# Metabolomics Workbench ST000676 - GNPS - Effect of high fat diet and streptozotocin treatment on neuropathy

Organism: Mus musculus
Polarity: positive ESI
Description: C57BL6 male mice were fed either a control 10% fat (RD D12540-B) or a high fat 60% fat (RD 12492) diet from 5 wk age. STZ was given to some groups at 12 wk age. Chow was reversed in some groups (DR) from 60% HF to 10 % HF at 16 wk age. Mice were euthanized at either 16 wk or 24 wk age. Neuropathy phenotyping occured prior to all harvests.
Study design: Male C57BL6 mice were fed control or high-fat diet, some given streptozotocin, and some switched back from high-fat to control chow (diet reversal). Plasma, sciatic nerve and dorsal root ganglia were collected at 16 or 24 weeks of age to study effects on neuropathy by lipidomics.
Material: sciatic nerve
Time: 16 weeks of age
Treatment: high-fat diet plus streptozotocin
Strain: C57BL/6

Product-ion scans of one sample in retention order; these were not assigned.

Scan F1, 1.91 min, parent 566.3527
59.0615:70 102.1265:66 133.0652:78 235.1495:73 367.2899:203 463.2238:62 465.1740:129 472.1649:58 508.2975:143 508.3189:102 533.2332:85 549.2752:102 549.2906:110 566.3522:999

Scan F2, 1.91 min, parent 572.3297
89.0592:172 104.1047:104 133.0840:346 134.0882:114 177.1120:159 178.1121:88 184.0726:504 371.2288:405 372.2311:855 373.2345:999 467.2585:66 513.2585:218 554.3622:195 555.4358:332

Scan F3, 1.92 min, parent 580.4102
184.0721:90 301.1404:117 302.1457:122 457.2023:29 459.2119:22 504.3425:52 520.2647:31 522.3566:999 580.4130:172

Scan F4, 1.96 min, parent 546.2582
161.9620:10 179.9792:27 321.2050:27 444.2069:13 457.1979:96 486.2375:7 486.2749:7 487.2325:13 487.2603:14 487.2871:39 503.2199:78 518.2537:109 529.3890:7 546.2573:999

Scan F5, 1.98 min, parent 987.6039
339.2909:36 367.2838:148 419.2585:10 441.1775:12 462.2978:39 480.3086:224 497.2466:5 508.3047:168 532.3398:7 927.4967:11 927.5607:6 987.6031:999

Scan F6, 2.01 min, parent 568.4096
184.0728:100 492.3440:60 510.3562:999 568.4083:156

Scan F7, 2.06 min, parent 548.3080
104.1068:28 119.0852:343 133.0642:81 235.1477:24 263.1275:123 307.1181:51 397.2004:145 411.1810:83 489.2381:124 531.2747:999 548.3077:883

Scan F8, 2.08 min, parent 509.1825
147.0200:39 223.0510:128 279.1251:41 335.1677:25 367.2876:62 368.2874:370 379.1060:32 380.1049:48 397.0641:81 436.1571:44 453.1252:236 453.1555:28 492.2244:152 509.1879:999

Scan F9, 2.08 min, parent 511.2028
86.0971:41 104.1068:215 105.1100:59 124.9997:65 184.0732:999 185.0760:281 258.1121:24 327.2902:24 328.2928:63 434.2760:30 455.1372:92 492.3448:54 493.3503:555 511.2009:366

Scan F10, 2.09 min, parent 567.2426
59.0613:119 446.2083:12 466.1757:13 497.0815:13 509.3813:29 521.2412:9 526.2417:50 567.2409:999

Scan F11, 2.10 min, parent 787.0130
104.1070:37 473.2647:200 510.3269:30 510.3613:66 511.3392:45 511.3574:33 532.3354:999 533.3325:79 533.3546:68 554.2518:25 787.0176:389

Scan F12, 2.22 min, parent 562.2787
161.9662:25 441.2046:747 452.1656:26 459.2280:39 501.1576:29 502.2596:999 503.2533:85 531.2764:22

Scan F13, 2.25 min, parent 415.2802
119.0854:101 295.1953:999 296.1976:25 313.2021:44 355.2170:271 415.2805:611

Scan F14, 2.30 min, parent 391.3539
59.0627:114 71.0861:35 113.1328:27 149.0234:999 167.0340:148 261.1444:24 279.1560:92 391.3512:301

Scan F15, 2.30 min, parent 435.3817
59.0631:402 117.0083:263 120.0810:55 135.0841:101 147.0184:126 165.0303:377 183.0397:411 229.0013:999 229.0320:75 261.0515:121 377.1799:181 377.1995:384 418.2235:178 418.3427:64

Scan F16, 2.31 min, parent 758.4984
184.0706:38 228.2651:58 441.2072:620 502.2608:963 758.5039:999

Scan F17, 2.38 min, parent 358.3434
59.0623:315 91.0533:24 152.0635:37 215.0187:37 229.0442:53 247.0534:36 256.9630:423 309.2761:27 313.1390:27 317.1951:45 323.2935:27 341.0948:999 341.2996:87 358.3423:321

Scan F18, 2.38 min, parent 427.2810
85.0304:51 105.0423:15 324.3269:633 341.1298:57 383.1658:28 409.3104:57 427.2856:999

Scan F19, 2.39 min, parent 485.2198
215.1389:23 223.0501:108 271.2100:38 279.1122:65 297.1249:22 324.3276:58 327.2250:27 335.1775:40 361.0930:17 373.0990:32 427.3861:30 427.4044:25 429.1621:374 485.2233:999

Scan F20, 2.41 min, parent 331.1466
98.9831:49 147.0802:47 150.0217:47 205.1013:58 220.1233:693 221.0944:50 223.1481:69 225.0634:63 235.1480:710 236.1185:123 251.1396:96 252.9936:66 314.1479:119 331.1476:999

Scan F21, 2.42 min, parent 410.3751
59.0633:41 84.0842:6 113.0727:26 132.1096:11 132.1363:14 155.1155:151 172.1445:102 328.2328:33 350.0769:17 375.3190:33 393.3330:6 410.3760:999

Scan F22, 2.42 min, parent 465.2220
131.0869:88 220.1250:360 223.1457:217 235.1477:932 237.1662:202 251.1380:92 281.1074:85 292.2956:139 293.3034:346 301.1407:133 311.3144:163 331.1469:999 447.3039:255 465.2261:441

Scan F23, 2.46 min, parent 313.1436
59.0630:46 91.0557:714 149.0229:999 205.0882:337 212.1248:37 220.1205:85 235.1505:88 239.0687:84 268.2679:73 271.9439:102 281.2373:43 295.2052:107 296.1852:88 313.1459:816

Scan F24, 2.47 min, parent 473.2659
59.0632:173 301.1409:14 413.2604:12 473.2686:999

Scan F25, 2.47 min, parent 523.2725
59.0619:134 88.1105:7 104.1078:5 184.0693:44 235.1411:31 403.2193:223 436.1715:11 463.1352:67 463.2119:17 463.2261:16 523.2714:999

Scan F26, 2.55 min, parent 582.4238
184.0742:64 461.2187:40 506.3596:46 520.2585:44 522.2853:44 522.7113:35 524.3736:999 524.4088:24 582.4208:121

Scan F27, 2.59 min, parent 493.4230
59.0619:138 102.1284:17 321.0271:15 373.2236:64 377.0881:33 433.1611:63 449.1883:9 476.2982:28 493.4222:999

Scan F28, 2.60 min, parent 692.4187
119.0846:75 133.0640:33 545.2531:67 563.2665:132 577.5182:359 601.3155:23 610.3296:44 619.3310:55 660.2753:24 675.2927:27 675.3911:999 692.4168:702

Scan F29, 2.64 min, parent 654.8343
337.0240:51 393.0874:53 469.1169:32 525.1818:163 526.1844:28 581.2441:581 582.2479:122 637.3063:999 638.3110:421

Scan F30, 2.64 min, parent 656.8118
525.1848:37 526.1848:28 527.1879:65 581.2444:202 582.2464:97 583.2493:374 584.2582:23 637.3054:497 638.3130:45 639.3134:999 640.3124:83 648.2949:24 654.3342:82 656.8116:179

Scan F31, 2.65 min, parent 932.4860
581.2422:94 637.3057:999 654.3344:491 932.4832:109

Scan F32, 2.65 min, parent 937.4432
301.1407:319 659.2881:781 937.4399:999

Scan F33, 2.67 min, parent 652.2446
184.0746:49 507.1983:31 511.3884:21 579.2194:60 635.2892:999 635.3386:23 637.3129:52

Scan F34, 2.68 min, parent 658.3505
528.1848:20 529.1926:37 581.2510:42 582.2418:82 583.2501:62 584.2618:92 585.2558:231 637.2995:74 638.2809:22 638.3101:102 639.3116:112 640.3139:114 641.3156:999 654.3386:26

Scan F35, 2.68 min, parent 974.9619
581.2421:109 637.3071:999 638.3107:122 639.3057:35 640.3129:35 654.3336:246 655.3373:36 659.2883:709 660.2959:47 966.4496:48 974.9625:983

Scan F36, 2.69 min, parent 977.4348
638.3165:19 659.2869:891 660.2885:71 661.3021:26 977.4384:999

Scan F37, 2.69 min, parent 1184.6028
397.2018:52 411.1811:26 531.2748:999 548.3008:119 637.3048:98 654.3337:44 1184.6003:649

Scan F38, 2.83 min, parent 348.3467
88.1108:69 98.9853:82 107.0748:92 113.0582:94 239.2473:84 252.9930:117 254.9982:94 257.2538:79 281.2458:82 313.2720:681 331.0044:277 331.2456:107 331.2866:528 348.3466:999

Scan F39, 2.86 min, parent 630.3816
100.1117:117 119.0846:74 133.0625:13 263.1283:43 302.1395:18 397.2083:39 411.1886:14 510.2976:40 526.2615:68 526.2842:29 531.2774:426 570.2446:23 570.2945:12 630.3772:999

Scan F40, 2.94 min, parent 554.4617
207.0376:81 223.0631:222 266.9998:212 281.0521:261 327.2018:99 341.0157:63 355.0690:639 371.1030:999 420.1852:64 467.3311:43 519.1257:44 537.1536:121 537.4337:165 554.4687:619

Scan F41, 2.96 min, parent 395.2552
59.0625:162 88.1128:154 141.0869:167 217.0560:517 279.0599:234 321.1948:377 377.1133:182 377.1420:272 377.3314:999 377.3476:727 378.2488:182

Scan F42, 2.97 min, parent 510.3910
104.1062:37 124.9361:7 125.0001:7 167.9787:34 167.9936:7 184.0734:77 283.1793:33 297.1876:7 449.2432:306 492.3481:23 493.4185:30 508.7326:10 508.7483:11 510.3834:999

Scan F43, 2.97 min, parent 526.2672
59.0623:18 111.0883:8 111.0967:8 201.9616:23 327.1970:10 341.2798:25 341.3085:20 357.2642:15 385.2726:26 465.2303:115 509.1813:18 509.3761:48 524.2391:24 526.2648:999

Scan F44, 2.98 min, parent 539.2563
107.0504:23 131.0875:29 141.0743:10 159.0803:152 175.0148:36 184.0713:55 185.0760:13 231.0771:45 253.1283:15 261.1047:12 481.2693:9 483.1951:100 521.3659:10 539.2543:999

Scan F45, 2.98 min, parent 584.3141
121.0714:29 131.0901:20 133.0821:16 159.0787:177 175.0124:30 231.0863:42 301.1350:30 301.1534:18 483.1969:90 507.3564:16 524.2520:32 526.2737:48 539.2536:749 584.3122:999

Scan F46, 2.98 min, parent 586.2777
119.0824:22 243.9621:38 488.2979:44 488.3433:36 525.2244:905 525.2721:28 526.2566:693 541.2471:19 541.2930:37 545.2753:28 569.3541:29 586.2785:999

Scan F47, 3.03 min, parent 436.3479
149.0220:212 167.0326:45 217.0522:20 229.0014:42 261.0451:66 279.1594:54 335.2286:35 377.1306:166 391.2843:278 401.2986:27 419.3127:46 419.3380:20 419.3825:40 436.3495:999

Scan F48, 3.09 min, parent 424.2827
133.0844:29 237.1467:153 239.1463:68 266.1514:44 266.1606:126 308.2932:77 323.2268:574 364.2477:44 383.2479:45 383.2717:82 389.3297:110 407.3438:80 422.2651:110 424.2794:999

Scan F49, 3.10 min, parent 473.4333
59.0623:309 88.0724:20 88.1112:546 89.1113:20 189.0170:15 301.1492:18 411.0321:21 413.2584:91 413.3015:43 456.2710:23 471.8467:58 473.4318:999

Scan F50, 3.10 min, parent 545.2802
165.0300:33 183.0391:97 229.0016:228 379.1077:90 435.1655:999 545.2737:478

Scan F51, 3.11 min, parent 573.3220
119.0822:36 133.0592:47 133.0938:24 133.1011:83 161.1295:556 175.1133:45 183.1096:28 263.1362:66 303.1597:36 307.1106:84 411.1838:139 439.2393:57 528.9186:31 573.3297:999

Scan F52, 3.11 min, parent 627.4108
59.0628:31 97.0739:27 219.1748:999 301.1337:35 349.2689:25 567.2338:32

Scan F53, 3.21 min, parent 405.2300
59.0639:33 323.2263:995 341.2297:61 345.2138:133 364.2560:188 387.3291:20 388.1865:27 405.2311:999

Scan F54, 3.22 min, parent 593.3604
251.0443:35 307.1104:81 363.1709:170 363.2011:20 419.2336:157 463.3201:19 463.3384:19 475.2924:98 475.3284:26 533.2202:10 537.3076:10 575.3848:14 576.3454:11 593.3679:999

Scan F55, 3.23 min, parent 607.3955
301.1440:735 323.2260:999 329.2441:569 341.2310:34 367.2722:23 487.2383:27 505.3931:28 605.5371:53 607.3916:693

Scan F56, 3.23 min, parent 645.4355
301.0790:60 301.1409:999 367.2850:134

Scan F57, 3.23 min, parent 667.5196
309.2111:142 323.2265:113 341.2406:7 383.2445:29 415.2632:8 607.4989:125 665.3737:5 667.5200:999

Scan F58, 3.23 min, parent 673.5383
329.2423:999 367.2820:196 389.2648:65 613.5092:25 673.5357:760

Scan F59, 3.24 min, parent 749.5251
367.2859:65 391.2101:26 405.2249:50 443.2537:25 465.2551:205 615.4686:88 629.4792:272 689.4968:859 749.5141:999

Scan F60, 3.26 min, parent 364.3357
57.0717:27 95.0867:23 253.2534:40 254.2564:56 255.2608:138 323.2268:555 327.2879:110 328.2899:61 329.2459:33 329.2951:999 346.3004:49 347.3069:733 364.3332:183

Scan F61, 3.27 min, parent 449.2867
59.0622:528 104.9918:90 307.2506:23 315.2295:81 337.0207:24 367.2853:999 389.2601:281 393.0710:76 405.2668:39 432.3249:56 449.2854:382

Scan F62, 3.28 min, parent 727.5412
309.2092:88 323.2253:65 383.2487:44 443.2694:161 607.4970:81 667.5214:999 727.5479:163

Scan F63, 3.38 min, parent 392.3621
57.0708:20 59.0628:21 71.0870:34 113.1319:25 149.0229:999 150.0259:484 167.0328:143 168.0368:65 262.1544:30 279.1577:53 280.1630:91

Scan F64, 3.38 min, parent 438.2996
112.9977:49 113.1367:25 133.0790:20 150.0272:24 169.0249:608 239.1453:24 377.1288:22 378.1332:95 393.2821:53 397.2935:39 421.2729:999 438.3004:315

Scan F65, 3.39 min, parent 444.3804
59.0624:301 88.1129:16 302.1478:15 324.2178:15 324.2295:85 340.0025:21 384.2497:63 386.2433:17 395.3151:22 399.2480:22 409.3994:51 427.3362:35 427.3875:67 444.3816:999

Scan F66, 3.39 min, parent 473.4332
59.0635:713 88.1142:345 301.1403:66 386.2405:75 413.2619:999 413.2827:382 414.2668:26 414.2755:189 415.2814:143 456.3842:245

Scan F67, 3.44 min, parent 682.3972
59.0624:70 119.0844:21 133.0683:30 353.1954:64 525.2323:23 531.2798:48 581.2615:45 581.2843:80 622.2944:29 637.3408:999 665.3565:69 673.9800:33 680.2341:35

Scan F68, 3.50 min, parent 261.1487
98.9750:999 99.9794:665 139.9971:226 141.0056:581 141.0108:91 158.9900:290 159.0078:338 159.0272:145 159.9989:242 200.0585:313 201.0640:54 244.1523:120

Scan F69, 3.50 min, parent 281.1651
57.0731:24 121.0270:41 122.0312:27 123.0347:43 149.0217:652 150.0250:869 151.0279:999 205.0856:46 206.0889:102 207.0914:205 281.1656:292

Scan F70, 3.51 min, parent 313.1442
91.0540:694 135.1198:28 149.0223:999 170.0846:25 205.0832:357 210.9378:53 212.1346:35 231.0650:30 239.0655:56 239.0727:79 281.2569:24 295.2532:75 296.2010:25 313.1421:549

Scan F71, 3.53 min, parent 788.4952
59.0628:43 184.0730:154 185.0772:14 397.2872:48 398.2849:10 398.3076:48 398.3334:56 603.5352:342 728.1287:21 771.5812:7 788.5046:999

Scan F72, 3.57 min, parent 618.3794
88.1123:182 339.2837:6 441.3142:15 506.2059:13 531.2664:16 531.3090:8 609.9354:12 616.4045:12 618.3764:999

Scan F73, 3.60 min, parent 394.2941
88.1103:38 149.0222:256 150.0241:335 151.0280:424 152.0294:135 167.0336:41 169.0331:52 170.0435:41 264.1548:89 281.1579:70 293.1777:38 352.9834:41 377.3260:119 394.2959:999

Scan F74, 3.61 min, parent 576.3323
119.0868:172 129.0584:30 133.0657:58 149.0268:28 206.0881:27 279.1522:62 280.1515:59 280.1677:48 281.1794:28 307.1206:72 397.1992:116 397.2204:50 531.2753:828 576.3338:999

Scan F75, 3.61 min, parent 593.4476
89.0582:35 133.0862:31 177.1071:12 184.0732:13 221.1333:20 265.1651:13 309.1974:27 315.3475:17 413.2528:22 576.3483:26 576.3659:11 576.3914:44 584.9293:166 593.4458:999

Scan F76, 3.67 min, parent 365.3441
67.0599:175 81.0692:58 87.0908:40 88.1144:181 109.0995:999 149.0273:26 239.2359:99 304.9525:224 320.2990:722

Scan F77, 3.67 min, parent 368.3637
59.0621:999 88.1125:722 89.1136:354 90.0830:83 90.1177:42 93.0712:42 102.0874:66 124.1180:85 159.1036:55 267.1603:71 310.2988:202 323.3254:59 351.2957:82 351.3186:92

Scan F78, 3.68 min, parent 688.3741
105.0693:55 149.0210:58 285.1671:79 391.2863:57 392.2879:66 393.2874:57 431.2284:218 503.3066:53 511.2462:93 549.2673:116 551.2890:342 573.4833:34 671.3392:543 688.3703:999

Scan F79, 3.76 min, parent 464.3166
74.0978:500 124.9979:55 165.0902:30 181.0244:87 184.0707:63 310.3165:31 423.3234:376 429.3747:21 447.1828:22 447.2856:999 464.3138:418

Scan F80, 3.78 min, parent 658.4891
133.0673:25 177.0894:177 413.2610:7 459.2589:36 554.1924:6 556.1146:6 641.4536:6 641.4748:19 658.4880:999

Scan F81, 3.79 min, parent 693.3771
59.0617:32 301.1436:39 302.1480:41 303.1461:21 413.2665:52 414.2670:141 415.2731:115 577.5236:8 578.5177:66 633.3136:19 633.3914:8 691.1810:10 693.3779:999

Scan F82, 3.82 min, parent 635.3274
163.1102:20 219.1727:41 223.0478:13 241.1975:8 271.2041:16 279.1131:10 361.1027:20 417.1572:10 467.1418:58 523.2015:108 575.2934:11 579.2633:155 618.4221:13 635.3284:999

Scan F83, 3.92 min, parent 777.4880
163.1104:36 179.1062:69 217.1600:44 219.1741:377 468.2130:45 524.2769:176 592.2675:57 630.3265:51 648.3300:359 662.6122:46 686.3772:59 704.3904:175 742.4402:80 777.4825:999

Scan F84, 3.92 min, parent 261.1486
98.9757:999 99.9777:137 139.9999:252 141.0049:145 144.9230:110 159.0369:307 159.9997:58 160.0414:58 177.0360:41 201.0643:129 226.1424:320

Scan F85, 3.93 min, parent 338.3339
59.0618:999 60.0654:250 60.0820:229 123.1102:73 149.0211:138 157.1466:55 256.2603:282 256.9914:71 279.1645:92 296.9463:76 303.3014:134 321.2602:217 321.2947:89 321.3125:195

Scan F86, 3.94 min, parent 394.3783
57.0755:28 59.0629:856 149.0241:270 150.0264:334 151.0272:445 152.0286:210 167.0324:30 168.0372:34 169.0379:121 195.1230:56 262.1519:65 280.1653:78 359.1931:38 394.3774:999

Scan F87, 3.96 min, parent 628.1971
207.0302:60 223.0626:211 266.9981:180 281.0509:198 297.0834:80 341.0205:190 355.0702:804 371.1006:999 389.1093:37 429.0853:156 445.1240:264 593.1608:74 611.1623:54 628.1968:885

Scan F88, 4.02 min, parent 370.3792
57.0750:69 59.0624:509 88.1119:145 88.1192:72 109.1042:77 201.9617:87 310.2886:97 311.2858:210 311.2989:272 312.3249:170 335.1640:117 335.3372:117 353.3428:999 370.3795:467

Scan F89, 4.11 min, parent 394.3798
59.0631:210 88.1101:160 116.1456:107 149.0234:673 150.0255:999 151.0291:881 152.0357:584 168.0393:151 169.0349:245 281.1738:136 282.1754:136 377.3197:105 377.3361:279 394.3760:668

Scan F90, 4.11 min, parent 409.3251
113.1305:44 149.0232:938 150.0260:460 167.0333:185 168.0385:75 261.1574:45 262.1498:42 279.1589:77 280.1607:111 280.1760:24 391.2821:66 392.2890:999 392.3239:26 409.3271:560

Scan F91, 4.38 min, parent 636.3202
301.1414:35 515.2581:38 515.2813:38 522.9720:23 576.3450:90 589.2831:38 589.3090:32 602.4113:22 619.2940:999
